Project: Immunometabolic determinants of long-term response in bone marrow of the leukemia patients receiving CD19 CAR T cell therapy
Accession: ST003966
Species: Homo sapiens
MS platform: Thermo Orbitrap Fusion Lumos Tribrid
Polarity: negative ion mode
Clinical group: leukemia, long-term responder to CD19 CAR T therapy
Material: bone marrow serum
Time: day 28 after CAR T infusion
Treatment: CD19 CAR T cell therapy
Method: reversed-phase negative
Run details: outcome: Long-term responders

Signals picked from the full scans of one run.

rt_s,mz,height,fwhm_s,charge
101,152.9782,1.8e5,5,-
101,154.9739,1.8e5,4,-
101,303.9136,1.7e5,5,-
101,411.8939,1.6e5,2,-
102,351.8435,4.1e5,4,-
102,334.9114,2.3e5,5,-
102,142.9466,2.3e5,14,-
102,353.8405,2.2e5,4,-
102,164.8362,2.2e5,7,-
102,520.9103,1.8e5,2,-
102,132.9178,1.8e5,7,-
103,180.9733,3.3e5,6,-
103,125.8732,2.9e5,5,-
103,190.9286,2.4e5,7,-
103,283.8559,2.1e5,4,-
103,227.8945,2.0e5,6,-
103,333.8386,1.9e5,5,1
103,160.9128,1.8e5,6,-
103,146.9387,1.8e5,14,-
103,164.9274,1.5e5,6,-
103,207.8368,7.9e5,5,-
103,205.8397,7.8e5,5,-
103,162.8392,7.7e5,7,-
103,160.8421,7.7e5,7,-
103,188.9077,7.1e5,6,-
103,170.9416,6.6e5,14,-
103,172.9372,6.2e5,14,-
103,174.9562,5.6e5,11,-
103,225.8974,5.4e5,6,-
103,207.9312,5.3e5,8,-
103,145.9309,4.9e5,16,-
103,215.8685,3.8e5,5,-
103,197.9401,3.8e5,14,-
103,190.9047,2.8e5,6,-
103,217.8656,2.7e5,5,-
103,199.9362,2.7e5,14,-
103,239.9031,2.3e5,6,-
103,248.9189,2.3e5,6,-
103,206.9727,1.9e5,12,-
103,315.8640,1.9e5,6,-
103,127.8703,1.9e5,6,-
104,112.9898,1.1e6,7,-
104,112.9887,7.9e5,8,-
104,219.8455,3.6e5,6,-
104,200.9332,2.7e5,13,-
104,209.8338,2.5e5,5,-
104,221.8425,2.2e5,5,-
104,231.8849,1.9e5,7,-
104,112.9936,1.5e5,4,-
104,255.8223,9.4e5,7,-
104,257.8192,9.1e5,6,-
104,196.9410,3.9e5,14,-
104,259.8162,3.3e5,6,-
104,241.8827,3.1e5,5,-
105,164.9476,1.5e5,7,-
105,189.0405,2.8e5,4,-
105,320.0625,1.9e5,5,-
105,302.0519,1.6e5,3,-
106,112.9905,6.2e5,5,-
106,179.0031,5.7e5,7,-
106,201.8021,5.0e5,11,-
106,204.9968,2.7e5,7,-
106,193.8157,2.4e5,11,-
106,181.0002,2.2e5,7,-
107,218.9484,8.1e5,6,-
107,189.0320,5.7e5,7,-
107,102.0276,4.9e5,2,-
107,339.0786,4.1e5,5,1
107,220.9454,3.2e5,6,-
107,143.0264,2.2e5,6,-
107,257.0193,1.6e5,5,-
107,329.8821,1.5e5,6,-
107,323.0369,1.5e5,5,-
107,227.9811,2.6e5,6,-
108,287.0601,1.2e6,5,1
108,102.0276,8.8e5,3,-
108,440.0417,7.6e5,4,1
108,239.9437,7.0e5,4,1
108,297.0150,5.7e5,4,-
108,267.0542,5.0e5,4,1
108,203.9669,5.0e5,5,-
108,409.1122,4.9e5,4,1
108,462.0237,4.4e5,4,1
108,403.0951,4.4e5,4,-
108,471.0393,4.2e5,4,1
108,479.9868,3.9e5,4,1
108,304.0276,3.8e5,4,-
108,260.9622,3.6e5,6,-
108,281.0430,3.5e5,4,-
108,318.9976,3.1e5,4,-
108,294.0125,2.9e5,4,-
108,361.0134,2.6e5,5,-
108,281.0520,1.8e5,4,-
108,431.0468,1.7e5,4,-
108,326.0095,1.5e5,4,-
108,291.8919,1.5e5,5,-
108,280.9390,1.1e6,5,1
108,202.9779,8.8e5,5,-
108,331.9845,6.3e5,4,1
108,303.0268,5.3e5,4,-
